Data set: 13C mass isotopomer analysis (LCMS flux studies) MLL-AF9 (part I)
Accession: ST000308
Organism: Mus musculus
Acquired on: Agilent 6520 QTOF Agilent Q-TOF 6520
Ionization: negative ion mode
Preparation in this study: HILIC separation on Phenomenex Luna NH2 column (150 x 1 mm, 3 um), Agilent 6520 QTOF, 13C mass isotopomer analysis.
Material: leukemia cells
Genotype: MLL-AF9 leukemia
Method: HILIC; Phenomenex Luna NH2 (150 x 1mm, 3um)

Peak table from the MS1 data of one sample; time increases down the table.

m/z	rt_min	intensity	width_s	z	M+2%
450.877	18.67	1.3e3	12	-	-
376.943	18.69	5.4e3	10	1	-
340.995	18.69	4.4e3	10	-	-
378.948	18.69	2.5e3	9	-	-
513.295	18.70	2.7e3	159	-	-
982.402	18.70	1.3e3	10	2	-
666.588	18.74	1.7e3	12	3	-
667.592	18.74	1.3e3	9	-	-
515.948	18.77	1.5e3	9	3	-
603.922	18.79	1.9e3	14	-	-
479.971	18.79	1.7e3	11	-	-
664.322	18.79	1.3e3	55	-	-
805.986	18.80	3.1e3	10	1	-
148.863	18.80	2.8e3	21	-	-
524.960	18.80	1.6e3	9	-	-
729.766	18.80	1.4e3	13	-	-
488.274	18.80	1.4e3	18	-	-
527.967	18.82	6.1e3	13	1	7
565.928	18.82	3.9e3	14	1	16
655.831	18.82	3.5e3	14	1	61
563.933	18.82	3.3e3	11	1	109
601.895	18.82	3.1e3	13	1	-
346.058	18.82	2.6e3	21	-	-
408.010	18.82	2.3e3	13	-	-
693.796	18.82	1.7e3	11	-	-
691.800	18.82	1.7e3	12	-	-
583.902	18.82	1.6e3	12	-	-
168.912	18.82	1.5e3	22	-	-
731.760	18.82	1.4e3	12	-	-
192.957	18.84	3.3e3	20	-	-
158.925	18.84	3.2e3	15	-	-
652.046	18.84	2.6e3	9	1	-
128.899	18.84	1.4e3	14	-	-
126.904	18.85	1.7e3	19	-	-
174.989	18.85	1.6e3	24	-	-
639.859	18.85	1.5e3	16	-	-
558.874	18.90	1.9e3	14	-	-
214.913	18.90	1.4e3	14	-	-
514.290	18.90	1.2e3	12	-	-
594.844	18.92	2.5e3	11	-	-
